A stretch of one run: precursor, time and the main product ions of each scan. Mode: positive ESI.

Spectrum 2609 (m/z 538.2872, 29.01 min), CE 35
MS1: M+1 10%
Mass = 523.6878, 521.0787, 520.0681, 515.4659, 514.0125, 497.1409, 495.1650, 493.9948, 493.2991, 492.2072, 481.2868, 479.2853, 478.2181, 476.0419, 463.0098, 462.3539, 456.8593, 455.8669, 454.8669, 448.4730, 445.0886, 440.1899, 434.3205, 361.1217, 319.2469, 252.1780, 209.0934, 197.2283
Intensity = 17, 76, 100, 32, 18, 18, 15, 39, 28, 38, 55, 19, 15, 27, 21, 16, 30, 18, 16, 16, 17, 22, 20, 20, 50, 17, 36, 17

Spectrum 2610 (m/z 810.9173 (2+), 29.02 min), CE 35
Mass = 1222.5911, 1221.5940, 1166.6414, 1165.5430, 1164.5022, 1066.5142, 1065.4663, 995.4515, 994.4235, 801.7429, 794.0248, 793.2305, 788.4859, 787.8745, 737.4125, 736.5734, 727.7545, 723.0506, 722.3782, 680.9896, 680.0602, 666.0563, 308.2914
Intensity = 5, 7, 2, 10, 17, 4, 8, 2, 4, 3, 3, 9, 9, 11, 9, 100, 5, 8, 8, 7, 55, 14, 2

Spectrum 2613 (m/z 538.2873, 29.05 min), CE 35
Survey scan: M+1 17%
Mass = 529.4201, 521.7350, 521.1060, 520.2376, 514.4262, 511.3756, 510.3674, 501.8542, 493.2243, 481.2720, 478.1409, 467.7715, 457.2408, 456.0382, 450.1961, 433.2042, 393.7856, 377.1789, 376.2081, 375.1885, 365.1017, 358.2811, 356.3445, 342.3944, 336.2319, 274.1584, 209.2536, 189.0842
Intensity = 54, 36, 93, 100, 35, 32, 77, 48, 43, 52, 62, 26, 31, 24, 38, 30, 29, 24, 42, 54, 26, 22, 24, 30, 28, 41, 23, 30

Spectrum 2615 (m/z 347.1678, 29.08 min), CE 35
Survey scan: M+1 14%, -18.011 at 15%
Mass = 185.1232
Intensity = 100

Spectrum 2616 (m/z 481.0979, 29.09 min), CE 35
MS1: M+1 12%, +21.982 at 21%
Mass = 463.1356, 319.0735
Intensity = 3, 100

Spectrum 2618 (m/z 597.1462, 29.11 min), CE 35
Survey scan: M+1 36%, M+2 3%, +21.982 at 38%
Mass = 588.6183, 579.2589, 578.2335, 569.4071, 565.3056, 553.4053, 552.3962, 534.1589, 525.3451, 521.8423, 521.1570, 516.1199, 512.2081, 500.7343, 499.3613, 465.2250, 464.4130, 447.2100, 445.7805, 435.3212, 434.1110, 421.1707, 404.8810, 399.1783, 383.2300, 369.1000, 345.1262, 303.1736
Intensity = 10, 53, 11, 9, 8, 27, 10, 12, 10, 10, 91, 12, 20, 12, 9, 79, 14, 21, 9, 35, 30, 8, 8, 12, 11, 11, 13, 100

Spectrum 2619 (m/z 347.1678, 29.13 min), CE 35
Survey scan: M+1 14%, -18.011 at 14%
Mass = 329.3229, 185.1203
Intensity = 2, 100

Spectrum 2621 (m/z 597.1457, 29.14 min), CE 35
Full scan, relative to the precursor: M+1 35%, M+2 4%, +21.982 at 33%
Mass = 579.2775, 521.1354, 465.0005, 447.0647, 435.3331, 434.2042, 345.0986, 303.0998
Intensity = 4, 9, 40, 8, 3, 2, 3, 100

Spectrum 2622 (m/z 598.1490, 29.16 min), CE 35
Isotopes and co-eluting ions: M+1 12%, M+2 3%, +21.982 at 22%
Mass = 589.0311, 581.8453, 580.2462, 579.2908, 573.3582, 562.1420, 550.2079, 538.1443, 535.2850, 522.2327, 521.5579, 517.0461, 513.3094, 507.9465, 466.1030, 465.1528, 453.3458, 448.1835, 446.1613, 435.9221, 434.9410, 430.1890, 422.4175, 400.3459, 351.0881, 346.1157, 304.1934, 303.1670
Intensity = 16, 7, 17, 23, 10, 10, 8, 8, 11, 9, 81, 10, 7, 9, 100, 30, 8, 31, 10, 13, 18, 8, 11, 10, 14, 11, 79, 78

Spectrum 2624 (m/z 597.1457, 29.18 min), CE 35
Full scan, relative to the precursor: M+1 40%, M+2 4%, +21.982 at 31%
Mass = 579.1829, 465.0153, 447.1490, 435.1311, 345.1387, 303.0839
Intensity = 2, 30, 5, 2, 3, 100

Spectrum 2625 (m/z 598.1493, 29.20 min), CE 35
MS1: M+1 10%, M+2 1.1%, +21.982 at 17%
Mass = 580.1932, 579.2184, 570.1516, 566.1563, 562.1325, 540.1598, 538.2034, 534.6801, 522.3388, 521.4747, 512.8511, 499.3709, 471.7322, 466.2073, 465.4380, 448.2518, 436.3674, 435.1869, 422.8766, 419.2202, 372.1262, 361.7250, 351.0750, 345.0630, 333.2923, 304.0630, 303.0658, 260.0581
Intensity = 20, 7, 4, 4, 3, 4, 8, 10, 7, 26, 13, 4, 5, 62, 30, 13, 10, 13, 6, 3, 3, 3, 9, 4, 7, 100, 54, 4

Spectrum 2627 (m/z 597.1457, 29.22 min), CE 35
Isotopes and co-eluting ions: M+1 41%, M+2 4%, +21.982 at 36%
Mass = 465.1525, 447.0245, 345.1459, 303.0710
Intensity = 35, 8, 6, 100

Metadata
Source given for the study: Eucommia ulmoides
Acquired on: LTQ-FT (Thermo Fisher Scientific)
This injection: tissue: leaf; organism: Eucommia ulmoides; isolate: KDRI2022_SE33_EU0001
Study: Eucommia ulmoides leaf metabolite analysis
Accession: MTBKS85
